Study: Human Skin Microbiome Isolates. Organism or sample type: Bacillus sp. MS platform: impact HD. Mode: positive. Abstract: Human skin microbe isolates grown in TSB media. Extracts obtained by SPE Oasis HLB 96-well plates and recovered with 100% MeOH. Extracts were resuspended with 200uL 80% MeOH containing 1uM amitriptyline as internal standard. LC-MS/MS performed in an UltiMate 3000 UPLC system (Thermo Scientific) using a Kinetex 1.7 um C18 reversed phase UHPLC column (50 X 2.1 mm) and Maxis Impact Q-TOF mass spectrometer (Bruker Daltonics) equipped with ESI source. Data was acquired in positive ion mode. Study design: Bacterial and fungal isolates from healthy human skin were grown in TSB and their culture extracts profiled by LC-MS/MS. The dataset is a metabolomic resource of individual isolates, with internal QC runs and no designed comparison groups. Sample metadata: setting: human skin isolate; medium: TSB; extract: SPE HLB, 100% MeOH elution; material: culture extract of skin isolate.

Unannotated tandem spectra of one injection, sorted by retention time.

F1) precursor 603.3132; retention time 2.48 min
70.0305,8
136.0499,10
147.0522,17
169.1120,14
197.1092,20
227.0852,7
233.1129,7
244.1133,100
245.1171,14
261.1096,6
407.1862,10
504.2413,4
603.3132,16

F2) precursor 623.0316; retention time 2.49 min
269.9234,4
287.9328,4
289.9302,6
331.9434,12
351.9496,10
353.9450,6
393.9629,24
413.9691,15
415.9659,13
455.9825,20
457.9783,5
475.9884,26
477.9855,38
478.9814,5
540.0035,100
541.0063,11
558.0145,35
623.0315,95

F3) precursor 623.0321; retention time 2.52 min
269.9235,5
287.9348,4
289.9290,6
331.9434,12
351.9517,9
353.9458,5
393.9638,23
395.9598,4
413.9697,12
415.9666,14
455.9824,19
457.9785,6
475.9896,23
477.9855,38
540.0042,100
541.0072,11
558.0155,34
623.0319,96

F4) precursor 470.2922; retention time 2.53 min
70.0302,50
84.0483,22
86.0279,40
86.0639,26
127.0610,27
129.0759,47
130.0240,23
143.0572,26
147.0516,43
155.0577,28
171.0558,36
183.1287,100
184.1320,27
189.0677,43
211.1256,76
260.1450,34
357.2037,43
470.2917,30

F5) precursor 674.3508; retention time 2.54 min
147.0522,11
233.1120,13
244.1134,100
245.1168,12
261.1087,8
268.1515,5
407.1851,4
504.2419,17
505.2453,6

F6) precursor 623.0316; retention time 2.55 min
269.9210,4
289.9310,6
331.9428,13
351.9509,7
353.9456,5
373.9565,5
393.9632,21
413.9691,14
415.9665,14
455.9830,20
457.9779,7
475.9888,21
477.9852,39
478.9808,4
540.0027,100
541.0061,9
558.0145,32
623.0310,91

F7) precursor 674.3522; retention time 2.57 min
147.0522,12
227.0858,4
233.1120,13
244.1136,100
245.1163,14
261.1088,8
268.1513,5
407.1860,4
504.2413,17
505.2448,6

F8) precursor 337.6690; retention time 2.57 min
70.0305,24
72.0467,14
130.0238,26
136.0500,19
143.0933,65
144.0956,5
147.0521,51
171.0907,9
227.0858,21
233.1117,41
234.1155,8
244.1133,100
245.1172,13
261.1088,15

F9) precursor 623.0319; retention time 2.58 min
197.1091,5
217.1017,6
289.9294,6
312.1798,6
331.9432,12
351.9498,8
393.9631,21
411.2524,7
413.9699,13
415.9654,15
455.9828,17
457.9786,7
475.9902,22
477.9856,38
540.0038,100
541.0071,9
558.0145,32
623.0319,100

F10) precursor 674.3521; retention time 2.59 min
70.0303,6
147.0520,12
227.0868,5
233.1120,13
244.1136,100
245.1171,11
261.1082,8
268.1515,4
407.1861,5
504.2410,14
505.2445,5

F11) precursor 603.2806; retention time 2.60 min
70.0305,17
86.0285,7
127.0603,8
129.0756,7
130.0240,16
147.0515,51
155.0571,10
171.0547,33
183.1287,100
184.1307,9
211.1260,50
212.1270,7
219.0625,22
247.0595,23
260.1461,27
344.1167,19
357.2036,72
358.2062,18

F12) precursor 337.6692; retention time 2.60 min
70.0302,35
72.0459,25
110.0431,12
127.0607,16
129.0754,38
130.0233,43
136.0494,30
143.0933,91
147.0525,59
148.9907,9
156.0547,9
171.0913,16
227.0850,34
233.1108,61
234.1168,9
244.1137,100
245.1131,16
261.1109,24

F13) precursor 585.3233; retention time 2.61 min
70.0300,12
101.0407,14
115.0583,13
148.0358,16
169.1117,25
197.1089,33
198.1048,23
214.1373,11
226.1018,100
227.1049,14
325.1762,28
339.1931,30
371.1837,17
438.2639,14
469.2263,14
486.2514,57
487.2560,17
585.3223,49

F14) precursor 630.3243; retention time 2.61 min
70.0302,24
129.0759,28
143.0570,19
147.0515,21
169.1119,29
171.0545,19
183.1285,27
197.1087,39
211.1263,31
217.1002,68
244.1138,100
245.1152,19
310.2013,19
312.1800,49
318.1549,42
411.2524,62
627.3698,24
630.3277,21

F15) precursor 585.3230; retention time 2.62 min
70.0300,14
101.0413,14
115.0581,18
148.0362,17
169.1120,21
171.0546,11
197.1092,31
198.1052,23
214.1371,12
226.1018,100
227.1036,13
325.1760,25
339.1931,31
371.1848,15
438.2648,12
486.2515,53
487.2546,15
585.3217,37

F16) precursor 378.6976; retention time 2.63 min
70.0302,24
84.0478,22
110.0424,75
120.0532,18
129.0760,94
155.0592,19
166.0394,35
209.0725,18
221.1218,15
223.1366,16
224.1582,14
226.1014,24
234.1085,21
235.1026,18
251.1350,36
263.1250,100
264.1268,17
339.1945,15

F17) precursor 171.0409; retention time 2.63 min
70.0307,5
115.0262,34
116.0307,4
117.0282,4
134.0345,8
141.0297,4
142.0384,8
143.0443,4
168.0445,14
169.0546,100
171.0388,7

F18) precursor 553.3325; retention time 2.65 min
70.0303,6
147.0521,22
183.1284,17
211.1260,27
227.0860,7
244.1135,100
245.1167,15
553.3320,10

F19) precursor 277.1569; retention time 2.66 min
70.0303,63
84.0116,21
86.0640,26
98.0300,10
115.0585,10
126.0286,10
130.0230,41
137.0460,7
147.0524,35
169.1122,53
183.1284,90
184.1317,8
197.1091,17
211.1260,100
212.1290,12
227.0851,23
244.1136,41
264.1929,10

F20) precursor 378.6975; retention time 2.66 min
70.0309,14
84.0483,29
110.0426,63
120.0528,20
129.0760,84
166.0384,37
176.0972,10
209.0727,12
223.1382,21
226.1009,18
234.1088,20
235.1042,13
244.1145,13
251.1338,34
263.1247,100
264.1279,15
339.1957,10
364.1639,12

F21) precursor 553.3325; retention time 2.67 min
70.0302,8
130.0237,5
147.0522,24
169.1116,5
183.1284,19
211.1260,27
212.1279,4
227.0858,6
244.1134,100
245.1162,15
553.3315,8

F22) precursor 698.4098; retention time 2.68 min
171.0907,10
183.1285,36
199.0886,9
211.1260,47
215.1210,7
217.1005,62
218.1041,7
268.1515,22
294.1689,20
312.1804,100
313.1835,19
318.1546,41
319.1577,8
383.2210,20
482.2931,26
483.2957,8
528.3001,52
529.3029,18

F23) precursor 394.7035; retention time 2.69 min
70.0301,21
84.0127,37
86.0637,73
102.0248,55
112.0584,24
120.0534,18
130.0240,24
132.0759,66
197.1094,46
227.0870,21
241.1138,92
243.1180,45
258.1405,39
269.1099,40
286.1379,100
287.1407,19
371.2306,95
372.2334,19

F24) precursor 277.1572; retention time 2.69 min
70.0312,12
84.0116,11
120.0534,100
121.0559,6
166.0630,33
183.1276,6
186.0720,7
211.1253,7
231.0944,9

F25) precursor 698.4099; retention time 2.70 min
70.0304,11
171.0908,12
183.1286,43
199.0881,10
211.1261,59
215.1213,9
217.1008,67
218.1031,9
226.1017,10
268.1511,20
294.1698,20
312.1805,100
313.1837,22
318.1552,41
383.2216,16
482.2939,22
528.3006,43
529.3026,14

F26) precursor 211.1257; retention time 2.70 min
70.0304,73
72.0098,20
86.0643,11
98.0288,29
114.0632,62
122.9965,5
127.0610,11
134.9968,6
137.0464,6
138.1019,68
153.0425,10
154.0501,80
155.1301,10
166.1003,22
167.0405,6
183.1282,42
194.0972,13
211.1252,100

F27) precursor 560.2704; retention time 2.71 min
70.0303,8
120.0532,14
141.0772,21
169.0749,39
217.1164,8
245.0979,100
246.1019,13
298.1424,4
316.1544,8
392.1740,10
560.2683,10

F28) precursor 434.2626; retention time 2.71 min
70.0302,11
84.0485,5
129.0759,16
130.0240,11
147.0520,38
169.1122,10
183.1278,5
216.1165,14
227.0851,11
244.1134,100
245.1163,11
256.1506,5
297.1807,10
315.1914,12
353.2082,6
369.2415,10
412.2486,6
428.2797,14

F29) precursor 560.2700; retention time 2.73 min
70.0305,10
120.0533,13
141.0771,24
169.0752,39
217.1156,8
245.0979,100
246.1009,13
316.1546,8
392.1728,7
560.2689,8

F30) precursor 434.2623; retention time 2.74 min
70.0303,12
84.0490,11
129.0757,21
130.0238,9
147.0520,44
169.1111,10
183.1291,7
197.1091,8
216.1155,14
227.0860,13
244.1136,100
245.1167,17
297.1796,14
315.1908,11
353.2098,11
369.2407,14
412.2495,9
428.2775,15

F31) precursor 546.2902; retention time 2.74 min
70.0299,13
86.0640,8
110.0422,9
116.0422,15
127.0601,13
129.0758,12
136.0501,15
143.0946,16
155.0581,9
171.0549,15
171.0908,8
189.0673,7
233.1119,100
234.1163,20
261.1084,49
262.1118,14
279.1213,18
376.1782,17

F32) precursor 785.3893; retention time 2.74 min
70.0304,33
120.0538,29
127.0600,58
129.0765,36
155.0585,53
171.0554,53
189.0668,62
201.0856,29
226.1014,43
229.0848,31
286.1265,31
325.1407,24
369.1669,29
416.2039,26
417.2097,66
597.2645,27
710.3552,44
785.3945,100

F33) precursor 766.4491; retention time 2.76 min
129.0759,41
155.0581,8
169.1115,20
189.0667,8
197.1094,22
268.1513,13
368.1835,9
399.2530,35
400.2560,8
439.2262,8
465.2394,10
536.3165,10
564.3133,25
565.3193,7
635.3522,13
636.3549,8
764.4321,19
766.4487,100

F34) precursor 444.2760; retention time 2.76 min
70.0299,16
84.0493,10
86.0636,25
89.0393,23
110.0405,16
120.0535,15
127.0598,14
129.0759,21
132.0764,15
143.0936,9
155.0580,23
166.0283,31
172.0859,17
183.0556,53
197.1081,15
200.0836,100
201.0887,9
245.1678,16

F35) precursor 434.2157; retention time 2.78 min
70.0303,27
84.0481,13
110.0424,56
120.0534,16
129.0759,61
166.0392,9
176.0971,12
217.1154,8
223.1367,8
226.1018,13
235.1027,9
244.1140,8
251.1348,15
263.1246,100
264.1286,19
337.1401,8
355.1508,9
434.2155,16

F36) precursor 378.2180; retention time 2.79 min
70.0302,36
84.0493,15
120.0533,95
121.0568,11
127.0599,25
129.0771,26
147.0882,18
155.0585,69
183.1292,44
211.1258,11
226.1372,13
240.1567,15
244.1502,100
245.1532,11
252.1204,24
304.6783,26
337.2132,43
365.2108,19

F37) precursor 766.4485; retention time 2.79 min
70.0297,32
86.0633,27
115.0581,29
120.0534,28
127.0594,37
129.0755,71
143.0570,24
155.0581,78
169.0748,26
169.1109,29
171.0544,70
183.1283,23
189.0667,45
197.1096,29
226.1011,39
763.4443,28
764.4341,100
766.4495,48

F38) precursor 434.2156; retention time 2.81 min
70.0302,23
84.0479,16
110.0424,55
120.0534,17
129.0757,54
166.0378,11
166.0635,8
169.0755,7
176.0964,12
221.1220,7
223.1381,8
226.1015,12
251.1343,16
263.1244,100
264.1263,16
337.1403,8
355.1522,11
434.2161,13

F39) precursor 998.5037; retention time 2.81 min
229.0849,4
342.1737,4
369.1711,3
402.2276,3
498.2728,3
521.2668,3
597.2702,8
630.3273,13
631.3303,4
682.3595,4
710.3560,18
711.3583,7
767.3775,4
866.4477,12
867.4504,6
981.4749,7
982.4793,3
998.5031,100

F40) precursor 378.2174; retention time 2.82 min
70.0310,24
84.0476,15
86.0630,13
120.0530,100
127.0601,17
129.0756,33
147.0892,16
155.0581,52
183.1287,30
217.1160,10
226.1387,17
240.1546,10
244.1495,79
245.1525,10
252.1205,18
304.6809,17
337.2135,26
365.2079,14

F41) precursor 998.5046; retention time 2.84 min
155.0575,6
189.0670,8
229.0834,8
342.1711,7
369.1687,5
521.2713,5
597.2700,9
598.2694,6
613.2979,5
630.3270,17
631.3292,5
682.3623,6
684.3469,6
710.3569,24
711.3604,10
866.4427,11
981.4748,5
998.5035,100

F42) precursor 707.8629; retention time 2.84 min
70.0303,20
86.0640,20
127.0604,22
143.0927,53
147.0527,39
155.0586,28
171.0553,30
171.0903,28
183.1291,22
189.0690,31
233.1120,100
261.1089,60
492.7455,28
493.2420,21
496.3108,25
622.8072,79
623.3096,54
623.8120,27

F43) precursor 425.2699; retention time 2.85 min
70.0302,30
86.0648,13
116.0427,23
120.0532,9
130.9753,9
155.0578,19
169.1115,82
170.1151,12
183.1287,91
184.1313,12
197.1091,42
211.1257,100
212.1292,13
215.1214,18
217.1160,13
244.1497,12
310.2011,19
337.2133,11

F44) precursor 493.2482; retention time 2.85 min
70.0306,23
84.0477,13
116.0428,45
120.0546,12
129.0756,30
136.0500,36
169.1122,31
171.0538,10
181.0760,9
183.1282,13
197.1100,13
211.1255,12
226.1383,18
227.0847,25
229.1378,100
230.1400,19
235.1251,11
341.1739,9

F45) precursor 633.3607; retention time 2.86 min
70.0302,13
86.0641,21
182.0599,16
183.1285,87
211.1257,100
212.1286,16
242.1340,22
247.0921,17
292.1169,70
293.1012,67
310.1282,53
324.2168,17
339.1930,56
340.1953,13
452.2820,22
520.2732,44
521.2764,18
633.3604,82

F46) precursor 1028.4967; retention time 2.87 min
183.1288,8
211.1266,9
212.0856,33
394.2359,9
422.2344,27
479.2568,7
502.2470,100
503.2490,19
527.2440,12
624.3008,12
709.3931,7
713.3481,91
714.3516,31
715.3532,9
737.3841,26
738.3862,8
794.4122,8
1028.4952,85

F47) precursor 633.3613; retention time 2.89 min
70.0301,20
86.0642,27
171.0546,18
183.1289,99
184.1311,16
189.0655,16
211.1254,100
212.1292,20
242.1346,23
292.1165,70
293.1013,67
310.1285,62
324.2176,19
339.1930,60
452.2813,23
520.2739,47
521.2751,19
633.3607,82

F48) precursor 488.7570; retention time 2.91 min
70.0304,7
136.0499,19
229.1382,100
230.1415,9
235.1279,14
244.1138,7
245.1135,9

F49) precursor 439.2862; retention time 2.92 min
70.0301,21
86.0641,10
98.0296,9
126.0282,9
169.1112,5
183.1285,22
195.0925,4
211.1257,15
229.1378,100
230.1413,16
326.1965,71
327.1994,16

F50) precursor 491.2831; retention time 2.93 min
70.0302,64
84.0114,17
84.0484,41
116.0424,99
120.0533,43
129.0760,58
136.0504,73
169.1114,42
197.1091,20
217.1157,33
226.1382,36
227.0863,35
229.1377,88
230.1396,17
235.1275,19
240.1186,20
245.1131,100
246.1155,20

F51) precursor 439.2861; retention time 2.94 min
70.0303,22
86.0641,9
98.0294,9
126.0283,9
169.1117,4
183.1286,22
211.1259,14
229.1380,100
230.1412,15
326.1969,65
327.2000,15

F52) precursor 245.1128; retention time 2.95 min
70.0306,12
98.0292,28
103.0239,11
120.0533,98
121.0561,4
126.0521,5
131.0248,5
148.0526,5
153.0422,20
154.0502,100
155.0527,8
172.0899,13
217.1162,8
245.1123,8

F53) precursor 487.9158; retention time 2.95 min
70.0302,37
84.0481,34
116.0427,100
120.0536,20
129.0757,57
136.0503,27
169.1117,49
181.1136,13
197.1088,18
217.1161,16
226.1387,42
227.0854,53
240.1176,17
245.1133,19
326.1608,13
371.1655,13
389.1777,21
389.2089,14

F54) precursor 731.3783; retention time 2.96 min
70.0295,28
84.0474,28
115.0585,27
116.0430,48
129.0768,54
155.0574,30
169.1106,26
171.0560,52
189.0673,30
226.1379,47
227.0865,91
286.1271,27
389.1766,30
622.0270,38
633.3069,28
644.0116,93
673.8428,28
731.3818,100

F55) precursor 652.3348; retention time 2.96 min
70.0302,9
136.0503,20
183.1283,23
211.1263,37
212.1292,4
233.1122,13
261.1089,10
279.1206,100
280.1238,18
374.1991,14
375.2018,5
442.1917,13
652.3353,18

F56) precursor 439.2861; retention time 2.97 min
70.0302,23
86.0641,13
98.0295,9
126.0281,10
183.1286,33
195.0918,5
211.1256,19
229.1377,100
230.1406,15
326.1973,65
327.1996,15

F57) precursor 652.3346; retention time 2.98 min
70.0304,12
129.0760,5
136.0505,23
155.0572,7
171.0541,5
183.1288,24
189.0676,4
211.1253,38
212.1284,6
233.1111,14
261.1074,10
279.1204,100
280.1224,19
374.1991,14
442.1926,11
539.2483,4
652.3353,19

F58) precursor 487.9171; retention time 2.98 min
70.0303,40
84.0485,49
115.0583,22
116.0426,100
120.0539,39
129.0759,71
136.0501,46
169.1117,58
181.1116,23
197.1084,35
217.1156,27
226.1380,67
227.0863,44
258.1292,23
263.1257,35
326.1599,23
389.1785,29
389.2083,22

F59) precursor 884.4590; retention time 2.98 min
129.0748,6
171.0555,7
201.0863,8
229.0831,22
244.1147,9
288.1785,6
342.1754,13
482.2561,9
516.2805,29
517.2845,10
521.2720,10
597.2691,24
598.2740,10
682.3638,12
710.3573,48
711.3582,16
767.3813,7
884.4606,100

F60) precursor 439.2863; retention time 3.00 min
70.0302,25
86.0640,13
98.0300,6
116.0424,12
120.0534,5
126.0287,7
136.0502,4
165.0322,4
183.1285,100
184.1320,13
211.1258,84
212.1290,13
229.1377,75
230.1410,12
324.2175,11
326.1970,40
327.1992,7
439.2855,6

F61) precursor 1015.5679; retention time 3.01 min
183.1283,2
189.0681,4
233.1135,3
244.1126,2
244.1498,4
337.2138,7
365.2083,9
454.2995,3
608.3759,26
609.3753,6
640.3678,4
744.4124,4
755.4476,4
772.4031,6
773.4097,4
1012.5320,5
1013.5312,5
1015.5668,100

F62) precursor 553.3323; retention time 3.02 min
70.0306,10
86.0277,5
86.0639,8
110.0438,5
120.0517,5
126.0277,5
129.0754,9
136.0502,6
155.0576,4
155.0939,5
200.1201,18
226.1013,4
229.1380,91
230.1423,14
247.0943,6
325.1753,5
326.1966,100
327.2004,19

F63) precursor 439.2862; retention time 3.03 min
70.0303,26
86.0643,13
116.0427,15
126.0280,5
183.1286,100
184.1318,17
211.1257,75
212.1292,11
229.1377,69
230.1413,10
324.2171,8
326.1968,14
439.2862,4

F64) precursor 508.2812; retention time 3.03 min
70.0303,22
120.0528,14
136.0501,70
147.0878,10
155.0583,22
183.1286,23
217.1161,40
229.1381,100
230.1408,24
233.1116,19
244.1499,52
245.1134,16
249.1436,13
252.1191,17
261.1086,20
337.2133,42
338.2164,11
365.2097,26

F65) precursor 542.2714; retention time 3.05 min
70.0301,21
84.0479,10
120.0530,9
129.0759,17
136.0502,16
155.0579,9
166.0643,11
169.1112,29
181.0761,8
197.1082,15
215.1214,9
217.1154,9
226.1385,12
263.1248,100
264.1282,18
326.1609,11
341.1706,7
405.1743,11

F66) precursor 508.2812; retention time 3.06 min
70.0302,26
86.0637,14
120.0540,18
127.0600,10
129.0758,12
136.0502,57
155.0581,28
183.1286,21
217.1154,23
229.1378,100
230.1400,17
233.1099,13
244.1493,28
245.1148,10
249.1448,13
261.1084,19
337.2141,21
365.2075,14

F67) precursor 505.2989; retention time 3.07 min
70.0307,52
86.0639,51
120.0545,35
127.0614,41
129.0762,39
136.0502,100
141.0777,19
155.0582,93
166.0646,19
183.1278,51
211.0893,27
217.1165,39
226.1375,19
229.1371,96
240.1548,17
244.1496,41
245.1116,21
337.2143,45

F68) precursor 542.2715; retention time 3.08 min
70.0301,24
84.0481,10
120.0533,10
129.0759,16
136.0497,17
166.0636,11
169.1113,38
181.0762,10
197.1096,14
217.1153,10
226.1379,16
240.1180,7
263.1242,100
264.1272,19
326.1605,13
341.1723,10
405.1740,12
519.2570,8

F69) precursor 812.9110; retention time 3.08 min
70.0306,8
129.0756,9
166.0634,15
169.1100,8
189.0659,6
197.1079,7
263.1250,100
264.1275,18
326.1607,8
341.1708,7
374.1631,7
405.1757,9
588.3041,10
649.3025,8
681.8362,11
682.3481,11
809.3558,10
812.9101,75

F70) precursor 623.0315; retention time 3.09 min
269.9228,4
289.9302,5
331.9441,12
351.9499,7
353.9459,4
393.9637,22
413.9709,14
415.9661,12
455.9824,20
457.9785,6
475.9886,20
477.9848,37
478.9831,4
540.0036,98
541.0057,10
558.0149,31
623.0311,100

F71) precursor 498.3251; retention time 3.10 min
70.0303,13
86.0633,10
110.0431,15
115.0582,8
120.0536,17
127.0599,51
129.0760,14
136.0503,12
155.0584,100
156.0607,8
169.1112,9
183.1279,17
211.1253,10
229.1394,10
240.1544,18
268.1511,18
269.1535,11
339.2283,10

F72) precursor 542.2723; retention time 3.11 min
70.0305,29
84.0480,16
120.0533,15
129.0756,21
136.0509,15
166.0635,7
169.1118,41
181.0755,9
197.1091,17
217.1156,10
226.1389,18
240.1182,8
263.1247,100
264.1275,22
326.1620,10
341.1739,11
405.1737,12
519.2566,7

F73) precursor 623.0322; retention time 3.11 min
287.9356,4
289.9303,7
331.9443,12
351.9518,9
353.9461,5
373.9556,5
393.9639,22
413.9705,15
415.9669,14
455.9825,18
457.9820,6
475.9892,21
477.9850,40
478.9839,4
540.0037,100
541.0063,10
558.0148,35
623.0308,97

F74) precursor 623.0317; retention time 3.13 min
269.9230,5
289.9316,8
291.9258,5
311.9377,5
331.9446,13
351.9511,9
353.9474,5
393.9637,26
413.9717,15
415.9652,14
455.9825,21
457.9795,6
475.9902,23
477.9852,39
540.0040,100
541.0047,9
558.0154,32
623.0316,95
